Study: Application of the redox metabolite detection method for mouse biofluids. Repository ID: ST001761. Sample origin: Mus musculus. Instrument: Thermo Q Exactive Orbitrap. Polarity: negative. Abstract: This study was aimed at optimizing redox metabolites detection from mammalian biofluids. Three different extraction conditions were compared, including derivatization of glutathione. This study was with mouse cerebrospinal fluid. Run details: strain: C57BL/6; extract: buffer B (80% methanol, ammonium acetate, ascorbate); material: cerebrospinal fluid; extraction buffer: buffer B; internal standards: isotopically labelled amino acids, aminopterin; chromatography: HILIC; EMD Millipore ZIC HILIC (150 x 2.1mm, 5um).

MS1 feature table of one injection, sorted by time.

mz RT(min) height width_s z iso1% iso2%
704.974 10.88 3.4e4 13 - - -
407.028 10.88 3.3e4 18 - - -
320.063 10.88 2.9e4 20 - - -
93.019 10.88 2.8e4 15 - - -
212.002 10.88 2.7e4 28 - - -
143.035 10.88 2.5e4 31 - - -
496.948 10.88 2.1e4 11 - - -
179.989 10.88 2.0e4 31 - - -
307.048 10.88 1.9e4 9 - - -
466.987 10.88 1.9e4 15 - - -
415.037 10.90 8.0e4 11 - - -
452.983 10.90 7.1e4 14 - - -
456.993 10.90 6.6e4 9 - - -
473.170 10.90 3.9e4 13 - - -
135.025 10.92 1.6e5 9 - - -
392.029 10.92 1.5e5 9 - - -
279.053 10.92 1.4e5 4 - - -
480.983 10.92 1.3e5 16 1 16 -
135.034 10.92 1.2e5 15 - - -
326.974 10.92 4.9e4 15 - - -
262.972 10.92 4.6e4 23 - - -
395.064 10.92 4.4e4 14 - - -
228.205 10.92 4.3e4 11 - - -
374.037 10.92 4.3e4 18 - - -
348.956 10.92 4.2e4 26 - - -
391.033 10.92 4.0e4 10 - - -
326.961 10.92 3.5e4 20 - - -
710.991 10.92 3.5e4 13 - - -
201.002 10.92 3.5e4 24 - - -
533.206 10.92 3.2e4 9 - - -
207.005 10.92 3.2e4 9 - - -
134.047 10.92 3.1e4 37 - - -
134.988 10.92 2.9e4 13 - - -
387.016 10.92 2.8e4 16 - - -
135.072 10.92 2.7e4 13 - - -
118.015 10.92 2.4e4 22 - - -
194.997 10.92 2.4e4 20 - - -
305.063 10.92 2.3e4 13 - - -
125.061 10.92 2.2e4 9 - - -
172.986 10.92 2.1e4 13 - - -
154.997 10.92 2.0e4 42 - - -
213.143 10.92 2.0e4 20 - - -
125.024 10.92 2.0e4 88 - - -
496.958 10.92 1.9e4 11 - - -
357.006 10.92 1.9e4 10 - - -
239.004 10.95 1.0e5 24 - - -
406.024 10.95 4.5e4 11 - - -
231.978 10.95 2.8e4 10 - - -
268.989 10.95 2.7e4 32 - - -
94.977 10.95 2.0e4 9 - - -
155.072 10.95 2.0e4 33 - - -
135.013 10.95 1.9e4 11 - - -
132.030 10.99 5.3e4 15 - - -
78.959 10.99 4.7e4 55 - - -
116.983 10.99 2.8e4 28 - - -
145.013 10.99 2.2e4 15 - - -
144.030 10.99 2.0e4 11 - - -
290.959 10.99 2.0e4 12 - - -
295.979 10.99 1.9e4 7 - - -
428.007 11.01 4.2e4 12 - - -
449.988 11.01 2.5e4 12 - - -
198.002 11.03 1.2e5 13 - - -
112.988 11.03 1.1e5 15 - - -
96.978 11.03 9.1e4 9 - - -
237.995 11.03 4.9e4 16 - - -
93.019 11.03 3.0e4 11 - - -
74.025 11.03 2.5e4 35 - - -
152.983 11.03 2.3e4 11 - - -
219.015 11.03 2.3e4 11 - - -
113.996 11.03 2.3e4 13 - - -
121.041 11.06 2.4e4 28 - - -
267.015 11.06 2.4e4 18 - - -
316.981 11.06 2.4e4 13 - - -
238.007 11.06 2.3e4 8 - - -
151.077 11.06 1.9e4 13 - - -
361.042 11.08 2.8e4 12 - - -
284.954 11.10 7.4e4 37 - - -
169.087 11.10 3.8e4 142 - - -
488.110 11.10 2.5e4 21 - - -
199.134 11.10 2.0e4 37 - - -
308.969 11.12 2.1e4 40 - - -
356.943 11.14 5.1e4 18 - - -
209.030 11.14 2.3e4 26 - - -
96.009 11.14 2.2e4 39 - - -
142.999 11.14 2.0e4 18 - - -
247.046 11.15 3.1e4 12 - - -
310.902 11.15 3.1e4 8 - - -
455.095 11.15 2.9e4 13 - - -
199.025 11.17 5.8e4 33 - - -
406.903 11.17 4.8e4 12 - - -
208.935 11.17 4.7e4 37 - - -
132.868 11.17 4.5e4 35 - - -
96.985 11.17 4.1e4 13 - - -
235.954 11.17 3.6e4 19 - - -
233.924 11.17 2.7e4 24 - - -
303.084 11.17 2.6e4 10 - - -
196.011 11.17 2.2e4 35 - - -
186.005 11.17 1.9e4 13 - - -
350.926 11.23 3.7e4 38 - - -
232.925 11.24 1.3e5 34 - - -
